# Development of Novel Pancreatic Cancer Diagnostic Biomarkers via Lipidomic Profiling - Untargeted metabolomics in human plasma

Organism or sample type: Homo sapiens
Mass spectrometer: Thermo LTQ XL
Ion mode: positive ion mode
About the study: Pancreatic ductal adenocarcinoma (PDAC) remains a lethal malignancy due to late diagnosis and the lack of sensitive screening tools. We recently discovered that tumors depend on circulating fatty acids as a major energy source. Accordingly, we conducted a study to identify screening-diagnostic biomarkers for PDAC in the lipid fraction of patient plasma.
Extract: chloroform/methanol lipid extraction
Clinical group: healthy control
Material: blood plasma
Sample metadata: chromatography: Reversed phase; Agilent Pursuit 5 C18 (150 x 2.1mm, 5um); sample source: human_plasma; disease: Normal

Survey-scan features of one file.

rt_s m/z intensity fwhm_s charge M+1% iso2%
310 323.233 1.9e6 5 - - -
310 98.984 1.3e6 4 - - -
314 340.355 4.2e6 4 1 23 -
315 122.125 8.7e5 77 - - -
315 362.337 1.2e6 3 - - -
317 284.293 4.3e7 6 1 20 2
317 407.383 3.0e6 9 1 19 -
317 366.321 1.9e6 5 - - -
319 205.085 7.2e5 28 - - -
319 135.101 5.5e5 60 - - -
321 298.309 1.6e6 5 - - -
321 340.320 9.4e5 7 - - -
321 391.282 7.7e5 27 - - -
321 149.022 7.6e5 31 - - -
321 354.371 7.4e5 2 - - -
327 195.035 4.0e5 6 - - -
330 209.051 5.5e5 32 - - -
330 372.291 5.5e5 9 - - -
332 308.293 2.8e6 4 1 22 -
332 301.140 1.4e6 37 - - -
332 298.309 9.3e5 5 - - -
332 281.171 8.5e5 53 - - -
332 400.340 8.4e5 17 - - -
332 425.360 4.6e5 6 - - -
336 429.370 9.9e5 4 - - -
336 586.435 8.1e5 3 - - -
338 396.418 5.8e5 4 - - -
338 340.356 7.3e5 3 - - -
339 531.405 5.8e5 2 - - -
341 366.371 4.7e5 2 - - -
342 242.283 6.7e6 16 1 18 -
344 675.541 1.0e6 5 - - -
345 195.035 3.2e5 3 - - -
347 280.161 3.8e5 3 - - -
350 701.556 1.3e6 6 1 42 -
351 312.325 6.2e5 5 - - -
352 442.352 1.9e6 5 1 26 -
353 258.278 2.6e7 25 1 18 -
354 157.083 3.1e5 15 - - -
355 209.050 4.2e5 23 - - -
355 205.085 4.0e5 23 - - -
359 426.356 8.9e5 20 - - -
360 689.555 3.9e5 3 - - -
360 195.035 3.0e5 21 - - -
362 185.092 2.9e5 17 - - -
364 368.350 4.0e5 10 - - -
368 780.551 5.8e5 6 1 53 -
371 494.563 3.8e5 12 - - -
371 157.083 2.5e5 4 - - -
375 680.477 2.2e5 3 - - -
376 663.451 1.2e6 6 1 44 -
377 703.571 3.5e6 5 1 43 9
382 806.565 7.0e5 7 1 54 -
385 199.168 1.0e5 4 - - -
386 729.588 1.3e5 3 - - -
387 379.352 2.2e6 7 1 22 -
387 494.563 1.6e5 12 - - -
387 195.035 1.2e5 7 - - -
391 782.567 7.1e5 6 1 48 -
397 758.566 1.3e6 9 1 44 11
404 259.281 4.3e5 14 - - -
404 209.050 2.7e5 13 - - -
404 143.045 2.3e5 12 - - -
404 272.293 2.1e5 9 - - -
405 195.035 1.9e5 12 - - -
405 157.082 1.8e5 8 - - -
405 149.022 1.6e5 4 - - -
405 185.092 3.2e5 12 - - -
405 83.046 2.3e5 13 - - -
412 149.022 2.5e5 5 - - -
413 452.480 5.0e5 6 - - -
413 792.586 3.7e5 3 - - -
414 784.581 1.1e6 5 1 49 -
414 818.603 3.2e5 2 - - -
415 369.349 3.8e6 5 1 32 -
416 742.570 1.4e6 5 1 45 -
416 61.064 4.7e6 9 - - -
416 115.228 3.2e5 5 - - -
416 145.836 2.7e5 2 - - -
418 768.587 2.0e6 5 1 47 -
418 772.581 4.1e5 3 - - -
419 279.158 1.3e6 12 - - -
419 301.139 7.7e5 5 - - -
419 281.171 5.5e5 13 - - -
419 149.022 4.4e5 4 - - -
419 794.602 3.9e5 3 - - -
420 260.192 2.2e5 5 - - -
420 731.603 3.1e5 7 - - -
423 732.607 1.5e5 2 - - -
423 734.567 1.5e5 3 - - -
423 834.598 1.9e5 7 - - -
428 762.588 1.2e5 5 - - -
428 199.168 8.6e4 2 - - -
429 760.582 1.0e6 8 1 44 -
435 810.596 4.7e5 7 1 50 -
437 199.168 1.4e5 5 - - -
441 786.598 7.9e5 11 1 49 -
448 143.045 3.3e5 18 - - -
448 115.014 1.9e5 10 - - -
451 272.293 6.6e5 29 - - -
451 83.046 3.5e5 17 - - -
452 205.085 2.9e5 11 - - -
452 280.161 2.7e5 6 - - -
452 391.282 2.4e5 4 - - -
460 812.612 3.4e5 6 - - -
460 421.399 2.5e5 5 - - -
463 480.512 2.5e6 9 1 35 -
466 195.035 3.0e5 46 - - -
467 83.046 3.3e5 4 - - -
468 259.281 4.1e5 33 - - -
468 391.282 3.3e5 16 - - -
469 259.189 2.0e6 614 - - -
469 157.083 3.8e5 29 - - -
469 280.161 3.1e5 11 - - -
469 149.022 4.8e5 20 - - -
471 205.085 3.9e5 23 - - -
472 260.192 3.0e5 38 - - -
474 135.101 3.7e5 55 - - -
477 759.635 3.6e5 5 - - -
477 115.014 3.5e5 14 - - -
482 788.614 4.6e5 7 - - -
490 811.665 3.2e5 7 - - -
497 83.046 5.1e5 21 - - -
500 270.314 7.2e6 13 1 20 -
501 149.022 4.5e5 33 - - -
502 205.085 3.5e5 13 - - -
505 286.309 2.7e7 40 1 19 2
518 647.456 9.3e5 10 1 46 -
524 508.543 3.9e6 10 1 37 -
524 122.125 4.5e5 54 - - -
531 205.085 3.3e5 5 - - -
533 258.278 2.9e6 49 - - -
534 149.022 4.1e5 11 - - -
536 83.046 6.0e5 39 - - -
536 259.281 4.7e5 14 - - -
536 302.143 3.9e5 14 - - -
537 115.014 3.3e5 5 - - -
544 463.446 6.9e6 10 1 27 -
547 813.682 5.2e5 10 - - -
547 135.101 3.2e5 7 - - -
555 205.085 3.0e5 3 - - -
557 135.101 4.0e5 12 - - -
560 205.085 3.4e5 5 - - -
565 369.350 5.6e5 33 - - -
571 205.085 3.6e5 6 - - -
582 122.125 3.6e5 3 - - -
590 149.022 5.9e5 57 - - -
590 115.014 4.1e5 53 - - -
590 205.085 3.5e5 7 - - -
596 258.278 3.9e6 92 1 17 -
605 536.574 1.8e6 13 1 40 -
612 391.282 4.4e5 15 - - -
615 135.101 4.1e5 25 - - -
620 279.158 2.1e6 489 - - -
620 205.085 4.3e5 105 - - -
639 149.022 5.1e5 191 - - -
661 391.282 4.1e5 101 - - -
661 135.101 3.8e5 64 - - -
661 309.202 3.4e5 4 - - -
662 413.264 3.6e5 7 - - -
668 413.265 3.3e5 8 - - -
668 158.963 3.0e5 4 - - -
680 122.125 5.0e5 131 - - -
680 158.963 3.4e5 6 - - -
685 413.264 3.2e5 6 - - -
696 413.265 3.3e5 10 - - -
717 158.963 3.5e5 12 - - -
725 522.559 4.8e5 8 - - -
730 158.963 4.1e5 21 - - -
740 205.085 3.6e5 21 - - -
746 413.264 4.2e5 90 - - -
750 205.085 3.7e5 49 - - -
754 157.061 3.6e5 15 - - -
755 122.125 4.0e5 40 - - -
759 158.963 3.2e5 16 - - -
764 367.334 3.0e5 5 - - -
765 282.174 2.8e5 8 - - -
785 282.174 3.2e5 20 - - -
790 157.061 4.1e5 33 - - -
800 185.092 1.4e6 487 - - -
800 143.045 9.8e5 492 - - -
805 157.067 4.3e5 18 - - -
806 533.524 2.0e6 15 1 33 -
815 369.350 5.0e5 33 - - -
816 100.998 3.9e5 102 - - -
824 157.082 8.1e5 323 - - -
827 209.051 8.7e5 492 - - -
827 158.963 5.6e5 242 - - -
827 157.061 4.0e5 19 - - -
827 90.976 3.7e5 6 - - -
834 149.022 5.2e5 234 - - -
834 413.264 4.5e5 108 - - -
851 157.061 3.1e5 5 - - -
853 369.350 5.1e5 30 - - -
859 438.501 5.5e5 28 - - -
880 90.976 3.4e5 3 - - -
890 205.085 4.0e5 209 - - -
895 122.125 4.9e5 59 - - -
895 309.202 4.6e5 261 - - -
901 100.998 3.6e5 13 - - -
904 226.950 7.2e5 146 - - -
916 157.061 3.7e5 55 - - -
919 100.998 3.3e5 17 - - -
935 157.067 3.8e5 15 - - -
941 369.350 8.3e5 52 - - -
942 157.061 3.4e5 4 - - -
942 135.101 3.0e5 16 - - -
945 157.067 3.6e5 14 - - -
964 561.555 3.8e5 9 - - -
967 671.571 4.0e5 56 - - -
967 122.125 3.4e5 5 - - -
970 157.061 4.0e5 15 - - -
971 171.098 3.4e5 15 - - -
975 301.140 4.2e6 96 1 17 -
975 115.014 5.7e5 412 - - -
975 309.202 5.0e5 84 - - -
975 413.264 4.4e5 65 - - -
979 122.125 3.5e5 7 - - -
980 90.976 3.8e5 18 - - -
981 157.061 4.1e5 16 - - -
981 100.998 3.7e5 103 - - -
985 171.098 3.1e5 4 - - -
989 391.282 4.2e5 208 - - -
991 171.098 3.1e5 4 - - -
996 157.061 4.0e5 36 - - -
997 135.101 3.5e5 7 - - -
1040 466.532 2.7e6 14 1 31 -
1040 195.035 5.2e5 13 - - -
1049 316.308 6.8e5 12 - - -
1052 226.950 4.4e6 12 - - -
1052 158.963 3.5e6 12 - - -
1052 294.937 9.5e5 10 - - -
1052 362.925 6.1e5 9 - - -
1052 83.046 3.8e6 14 - - -
1052 90.976 3.0e6 12 - - -
1055 157.081 1.3e6 103 - - -
1057 220.933 9.7e5 3 - - -
1058 152.946 1.0e6 4 - - -
1059 104.114 6.9e5 25 - - -
1064 177.043 1.7e6 9 - - -
1064 189.096 1.9e7 7 1 11 14
1064 205.074 1.7e7 10 1 8 -
1064 145.016 1.5e7 10 - - -
1064 129.039 4.4e6 7 - - -
1064 161.065 4.2e6 7 - - -
1064 191.022 3.1e6 7 - - -
1065 258.996 1.5e6 5 - - -
1065 274.974 1.3e6 7 - - -
1077 195.035 3.5e5 4 - - -
1082 199.168 4.0e5 6 - - -
1082 152.946 3.4e5 4 - - -
1084 121.121 3.3e7 73 - - -
1091 195.035 4.0e5 23 - - -
1094 199.168 3.5e5 22 - - -
1101 185.116 3.6e5 34 - - -
1101 149.116 3.3e5 3 - - -
1114 195.035 3.1e5 2 - - -
1114 199.168 3.9e5 5 - - -
1119 185.116 3.7e5 15 - - -
1120 149.116 3.4e5 6 - - -
1124 199.168 3.5e5 5 - - -
1127 316.307 7.5e5 40 - - -
1127 62.067 3.8e5 13 - - -
1139 62.068 4.1e5 5 - - -
1149 62.068 4.6e5 8 - - -
1154 185.116 3.7e5 35 - - -
1154 199.168 3.4e5 5 - - -
1163 199.168 3.7e5 8 - - -
1172 62.068 3.7e5 8 - - -
1180 121.121 3.4e7 64 - - -
1180 62.068 4.3e5 6 - - -
1190 199.168 4.6e5 11 - - -
1191 149.116 3.9e5 7 - - -
1194 149.022 4.8e5 5 - - -
